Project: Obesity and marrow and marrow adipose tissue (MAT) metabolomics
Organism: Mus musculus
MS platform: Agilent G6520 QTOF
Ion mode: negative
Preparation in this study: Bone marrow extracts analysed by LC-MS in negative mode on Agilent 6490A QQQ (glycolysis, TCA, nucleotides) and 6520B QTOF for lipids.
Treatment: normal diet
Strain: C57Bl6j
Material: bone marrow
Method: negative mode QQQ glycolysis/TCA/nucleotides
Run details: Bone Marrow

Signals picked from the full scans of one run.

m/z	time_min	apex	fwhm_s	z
212.980	2.84	5.5e3	11	-
379.254	2.84	5.4e3	9	1
305.250	2.86	2.2e5	11	1
303.235	2.87	1.2e6	11	1
281.250	2.89	5.2e6	11	1
377.238	2.89	5.1e3	11	1
269.250	2.91	1.2e5	11	1
339.211	2.91	1.5e4	12	1
341.214	2.91	8.2e3	16	-
627.501	2.91	6.1e3	10	1
301.219	2.92	1.0e5	10	1
271.230	2.92	8.4e4	9	1
559.306	2.92	1.2e4	9	1
279.235	2.94	3.6e6	10	1
557.289	2.94	2.4e4	10	1
511.304	2.94	1.2e4	10	1
255.235	2.95	6.8e6	11	1
555.276	2.95	7.5e4	9	1
267.235	2.95	7.1e4	10	1
372.311	2.95	8.2e3	12	-
277.219	2.97	1.8e5	9	1
509.291	2.97	7.1e4	10	1
248.974	2.97	3.1e4	13	1
351.223	2.97	1.6e4	12	1
533.290	2.97	6.9e3	10	1
531.276	2.99	2.3e4	11	1
275.203	2.99	8.1e3	10	-
253.219	3.00	1.7e6	11	1
343.230	3.02	1.9e5	11	1
241.219	3.02	1.2e5	11	1
345.245	3.02	9.1e4	10	1
507.276	3.02	4.4e4	11	1
347.260	3.02	3.0e4	10	1
379.207	3.02	1.7e4	10	1
483.276	3.02	1.6e4	11	1
381.218	3.02	1.4e4	11	1
383.233	3.02	7.2e3	12	1
349.274	3.02	7.0e3	10	-
251.203	3.04	3.1e4	11	1
385.204	3.04	2.4e4	12	1
249.184	3.04	8.0e3	9	-
239.203	3.05	1.1e4	11	1
278.058	3.05	8.1e3	33	-
227.203	3.07	4.2e5	12	1
319.230	3.07	3.3e5	11	1
321.245	3.07	8.2e4	11	1
355.207	3.07	2.2e4	12	1
323.260	3.07	2.0e4	12	1
258.065	3.09	5.0e3	25	-
225.187	3.10	5.8e4	13	1
317.214	3.10	4.4e4	12	1
357.214	3.10	1.3e4	12	-
243.199	3.10	6.1e3	9	1
213.187	3.12	1.2e4	13	1
256.061	3.12	1.2e4	14	1
130.088	3.14	2.8e5	36	1
223.171	3.14	8.4e3	13	1
297.245	3.15	2.8e4	26	-
242.080	3.15	1.6e4	43	-
335.225	3.15	1.3e4	41	1
157.038	3.15	7.8e3	22	1
295.230	3.17	2.9e5	14	1
331.207	3.17	1.8e4	14	1
199.171	3.19	4.1e4	15	1
215.035	3.20	9.6e3	29	-
293.213	3.22	3.4e4	7	1
375.220	3.24	6.4e3	23	-
197.156	3.24	5.3e3	14	-
361.239	3.25	8.7e3	30	1
359.225	3.27	3.1e4	16	1
311.224	3.30	2.1e4	19	1
854.501	3.35	5.8e3	13	1
834.532	3.37	6.6e4	14	1
171.140	3.40	9.9e3	20	-
116.072	3.42	5.9e4	53	-
810.533	3.44	9.0e4	14	1
832.517	3.44	2.0e4	13	1
830.501	3.45	6.1e3	14	1
599.324	3.47	1.0e5	25	1
806.501	3.49	3.4e4	14	1
808.515	3.49	2.2e4	15	1
687.264	3.49	1.3e4	48	-
585.342	3.49	9.1e3	27	-
788.546	3.50	5.3e4	16	1
127.015	3.50	7.7e3	54	-
786.533	3.52	1.3e5	14	1
98.008	3.52	1.7e4	54	1
782.501	3.54	2.2e4	15	1
157.124	3.54	1.7e4	20	1
688.262	3.54	7.4e3	47	-
772.546	3.54	5.0e3	16	-
784.515	3.55	1.4e4	15	1
686.262	3.58	3.6e4	49	-
221.083	3.58	3.2e4	15	1
458.175	3.58	2.8e4	52	-
619.292	3.60	4.8e4	24	1
760.516	3.60	2.4e4	15	1
597.308	3.60	1.5e4	26	1
459.171	3.60	1.5e4	52	-
337.240	3.60	9.7e3	16	1
457.173	3.65	1.2e5	51	-
758.501	3.65	2.0e4	15	1
621.306	3.65	8.9e3	24	-
125.019	3.67	1.5e5	54	1
595.293	3.67	9.2e3	24	-
391.214	3.67	8.4e3	27	1
169.008	3.68	3.5e4	62	-
571.293	3.68	1.4e4	24	1
333.209	3.68	9.3e3	45	1
351.220	3.70	1.8e4	17	1
387.197	3.70	1.0e4	14	1
398.099	3.72	8.9e3	50	-
143.108	3.72	6.8e3	20	-
147.046	3.73	1.1e4	28	-
214.067	3.73	1.0e4	65	-
353.234	3.75	4.9e3	18	1
164.073	3.77	2.0e5	28	1
264.059	3.78	3.2e4	64	1
228.083	3.80	6.3e4	61	1
204.986	3.80	8.7e3	63	-
170.076	3.82	4.9e3	63	-
722.238	3.83	1.1e4	49	1
451.094	3.83	1.1e4	45	-
148.045	3.87	3.3e4	34	1
203.084	3.95	2.6e4	23	1
182.014	3.97	1.4e4	15	-
237.093	3.97	1.2e4	56	-
587.095	3.97	5.9e3	39	1
114.057	3.98	5.3e4	46	-
484.124	3.98	3.2e4	34	-
479.155	3.98	5.4e3	62	-
146.083	4.03	8.3e3	58	-
483.120	4.07	1.8e5	33	-
482.123	4.07	4.2e4	32	-
485.130	4.10	8.9e3	34	-
115.074	4.10	7.3e3	8	-
179.057	4.13	9.7e3	84	-
329.235	4.13	5.4e3	13	-
242.178	4.18	6.1e3	10	-
175.044	4.20	6.1e3	141	-
369.230	4.20	4.9e3	24	-
242.082	4.26	1.2e4	44	-
292.075	4.30	1.4e4	36	1
135.032	4.31	1.4e5	25	1
599.341	4.41	5.4e3	13	1
190.055	4.43	1.6e4	11	1
130.052	4.43	1.3e4	50	-
166.019	4.46	5.2e4	11	1
248.974	4.53	1.8e4	175	1
468.108	4.56	5.2e3	34	-
469.104	4.58	2.1e4	34	-
267.076	4.61	1.1e5	21	1
303.052	4.61	1.9e4	19	1
247.043	4.68	4.8e3	44	1
181.967	4.73	6.6e3	10	-
180.068	4.75	6.7e4	29	1
353.100	4.78	7.2e3	15	1
392.092	4.81	7.0e3	33	1
286.980	4.81	6.4e3	19	1
500.057	4.94	7.7e3	21	-
749.085	4.96	2.2e4	17	1
624.070	4.98	1.0e4	19	1
501.052	4.98	9.8e3	21	1
374.039	4.98	7.2e3	20	-
249.023	4.99	9.2e4	31	1
499.055	4.99	4.8e4	21	-
874.101	4.99	1.2e4	16	-
751.083	5.01	7.1e3	18	1
126.005	5.03	5.4e4	87	-
896.082	5.06	5.1e3	18	1
124.008	5.08	1.1e6	86	1
771.067	5.11	2.0e4	21	1
646.052	5.11	5.7e3	22	1
396.021	5.13	6.9e3	25	1
521.036	5.16	4.5e4	26	1
118.052	5.18	1.5e4	110	-
793.049	5.21	1.9e4	20	1
523.033	5.21	9.6e3	26	1
838.400	5.23	7.6e3	23	1
543.018	5.28	5.2e4	32	1
817.028	5.28	5.4e3	24	1
690.015	5.29	4.9e3	26	1
815.030	5.31	1.7e4	23	-
837.012	5.36	1.7e4	29	1
418.003	5.44	5.1e4	51	1
711.997	5.44	2.7e4	41	1
858.995	5.44	2.0e4	35	1
565.000	5.46	5.9e4	42	1
1005.991	5.51	9.0e3	31	-
271.006	5.54	3.1e5	60	1
771.953	5.59	6.7e3	46	1
624.956	5.62	8.9e3	51	1
622.959	5.66	1.7e4	51	-
827.915	5.66	6.9e3	47	-
769.956	5.69	1.0e4	46	-
916.953	5.69	7.1e3	40	1
477.959	5.76	1.1e4	55	-
141.018	5.81	1.2e4	70	-
680.918	5.82	1.0e4	49	-
829.912	5.82	6.3e3	45	-
887.871	5.86	5.7e3	44	-
475.962	5.87	2.3e4	56	-
682.915	5.87	9.0e3	49	1
798.833	5.87	6.7e3	45	-
535.918	5.89	1.2e4	53	-
206.012	5.89	6.8e3	57	1
328.965	5.91	2.2e4	64	-
533.921	5.94	1.5e4	54	-
330.962	5.96	9.4e3	65	1
591.880	5.96	8.9e3	49	-
740.874	5.97	7.9e3	48	-
738.876	5.99	6.9e3	47	-
856.791	5.99	5.1e3	44	1
181.967	6.06	9.2e4	65	-
183.964	6.06	3.7e4	63	-
386.924	6.07	1.7e4	57	1
651.835	6.07	8.8e3	44	-
653.832	6.07	5.1e3	42	-
709.794	6.09	7.4e3	40	1
649.838	6.09	6.2e3	46	-
593.877	6.12	9.8e3	50	-
446.880	6.14	1.5e4	49	-
504.838	6.14	1.0e4	43	-
448.876	6.15	6.0e3	49	-
767.753	6.15	5.9e3	38	-
239.926	6.19	7.6e3	60	-
444.882	6.20	1.4e4	49	-
769.750	6.20	5.3e3	39	1
502.841	6.25	7.7e3	41	-
562.797	6.29	8.2e3	39	1
506.835	6.29	6.0e3	41	-
560.800	6.29	5.3e3	32	-
166.019	6.30	1.0e4	38	-
678.715	6.30	6.2e3	31	-
622.752	6.30	6.0e3	37	-
620.756	6.32	6.8e3	33	-
680.712	6.32	6.1e3	31	-
1061.540	6.34	7.3e3	25	1
297.885	6.34	6.9e3	43	-
116.973	6.35	7.3e3	74	-
1059.542	6.35	6.8e3	26	-
738.669	6.35	5.7e3	29	-
241.923	6.35	5.5e3	54	-
249.025	6.37	6.8e3	13	-
218.105	6.37	6.4e3	22	-
970.504	6.39	9.3e3	26	-
359.838	6.39	8.6e3	39	-
796.629	6.39	5.3e3	26	1
357.841	6.40	1.6e4	39	-
355.844	6.40	1.2e4	40	-
974.500	6.42	8.4e3	26	-
972.502	6.44	1.0e4	25	-
415.800	6.44	9.5e3	40	-
299.882	6.45	7.1e3	45	-
417.797	6.45	6.2e3	36	-
413.803	6.45	5.5e3	37	-
968.508	6.45	4.8e3	26	1
473.759	6.47	7.0e3	37	-
475.756	6.47	6.6e3	35	-
247.043	6.47	5.9e3	100	-
145.063	6.49	2.2e4	65	1
531.717	6.49	7.1e3	33	-
591.673	6.50	7.5e3	35	-
533.715	6.50	7.0e3	34	-
524.302	6.50	5.8e3	35	1
593.670	6.50	5.4e3	33	-
589.676	6.52	6.8e3	35	-
651.629	6.54	5.9e3	35	-
707.591	6.54	5.9e3	32	1
649.632	6.55	8.0e3	35	-
883.464	6.60	1.4e4	30	1
647.634	6.60	5.5e3	37	-
881.466	6.62	1.1e4	32	-
887.459	6.62	6.2e3	32	-
879.470	6.64	5.3e3	33	-
1117.297	6.67	5.1e3	18	-
824.408	6.92	5.7e3	69	-
94.926	7.00	1.6e4	90	-
272.797	7.02	1.1e4	79	-
649.531	7.05	5.6e3	70	-
440.683	7.05	5.1e3	75	-
270.800	7.07	3.2e4	80	-
92.929	7.07	2.4e4	88	-
794.428	7.07	2.0e4	73	1
500.639	7.07	1.4e4	75	-
678.510	7.07	1.2e4	72	1
618.554	7.07	1.1e4	73	1
736.470	7.07	9.4e3	73	-
384.721	7.07	7.9e3	76	-
734.473	7.07	7.1e3	73	-
648.533	7.07	6.6e3	68	-
790.434	7.07	6.4e3	73	1
800.419	7.07	5.1e3	73	-
502.636	7.08	1.8e4	77	-
792.431	7.08	1.5e4	73	1
152.885	7.08	1.4e4	84	-
558.598	7.08	1.3e4	74	-
564.589	7.08	9.9e3	75	-
970.304	7.08	7.6e3	70	1
738.467	7.08	7.5e3	72	-
208.847	7.08	5.8e3	80	-
853.388	7.08	4.9e3	68	-
442.680	7.10	1.3e4	76	-
622.548	7.10	6.3e3	74	-
154.882	7.10	5.2e3	83	-
560.595	7.12	2.0e4	75	-
796.425	7.12	1.7e4	73	-
444.677	7.12	1.4e4	78	-
328.759	7.12	1.2e4	78	-
798.422	7.12	1.0e4	74	1
676.513	7.12	1.0e4	73	-
446.674	7.12	9.1e3	77	-
968.306	7.12	6.6e3	69	1
616.557	7.12	5.8e3	74	-
910.348	7.12	5.5e3	68	1
882.368	7.12	4.9e3	66	-
210.844	7.13	7.5e3	82	-
562.592	7.15	1.7e4	75	-
326.762	7.17	1.4e4	78	-
506.630	7.17	7.0e3	77	-
912.346	7.17	6.2e3	66	-
504.633	7.18	1.4e4	76	-
620.551	7.18	1.1e4	74	-
854.385	7.18	7.1e3	69	-
1028.262	7.20	8.0e3	69	1
852.388	7.20	7.4e3	72	-
386.718	7.20	7.3e3	77	-
266.806	7.22	3.0e4	78	-
150.888	7.22	1.4e4	83	-
268.803	7.23	5.1e4	78	-
324.765	7.23	7.7e3	78	-
972.301	7.23	6.3e3	71	1
1026.265	7.23	5.9e3	71	-
677.512	7.23	5.7e3	69	-
765.451	7.23	5.4e3	69	-
823.411	7.23	5.0e3	68	-
132.014	7.25	5.6e3	70	-
766.448	7.25	5.0e3	69	-
104.036	7.30	1.4e4	65	-
330.756	7.35	5.3e3	78	-
881.462	7.40	5.7e3	41	-
154.063	7.61	2.8e4	59	-
113.037	7.63	5.3e3	45	-
131.047	7.68	2.8e4	52	-
300.042	7.83	2.3e4	31	1
217.120	7.83	4.9e3	7	-
221.014	7.85	8.7e3	4	-
181.052	7.85	6.3e3	4	-
838.403	7.85	5.6e3	6	1
278.117	7.85	4.8e3	7	-
218.105	7.86	2.6e4	6	1
187.044	7.88	8.7e4	4	1
186.047	7.88	2.0e4	4	-
146.984	7.88	1.8e4	6	-
130.052	7.88	7.6e3	8	-
148.982	7.88	7.3e3	4	-
201.040	7.88	7.0e3	4	-
171.029	7.90	8.5e3	5	-
128.036	7.91	2.7e4	19	-
335.081	7.91	1.1e4	5	1
419.067	7.93	7.8e3	13	-
469.103	7.95	6.9e3	27	-
451.094	7.96	6.2e4	30	1
450.097	7.96	1.5e4	24	-
118.970	8.05	6.6e3	119	-
222.938	8.11	6.3e3	168	-
116.973	8.26	1.8e4	121	-
386.944	8.26	5.7e3	113	-
304.941	8.29	7.1e3	121	-
345.017	8.31	9.1e3	97	-
344.934	8.33	5.1e3	119	-
223.021	8.41	5.4e3	117	-
387.026	8.41	5.2e3	96	-
59.015	8.43	1.7e4	151	-
368.979	8.43	8.9e3	78	-
141.018	8.46	8.7e4	132	1
181.011	8.46	8.0e3	157	-
305.024	8.46	6.8e3	125	-
492.991	8.46	5.4e3	77	-
410.989	8.48	1.0e4	78	1
450.981	8.48	6.6e3	78	1
516.953	8.51	5.0e3	75	-
204.972	8.63	8.8e3	80	-
434.950	8.64	7.1e3	78	-
392.939	8.64	5.4e3	76	-
246.983	8.66	2.0e4	108	-
328.986	8.66	1.5e4	79	-
228.933	8.68	5.9e3	51	-
612.801	8.69	5.4e3	61	-
270.944	8.71	7.8e3	77	-
294.905	8.71	5.1e3	47	-
400.871	8.71	5.0e3	49	-
352.947	8.72	7.9e3	78	-
310.937	8.72	5.6e3	75	-
286.975	8.77	1.1e4	78	-
328.903	8.84	5.3e3	177	-
262.931	8.94	5.7e3	185	-
124.008	8.97	2.2e4	5	-
124.008	9.26	5.4e4	11	1
181.967	9.27	1.1e4	9	-
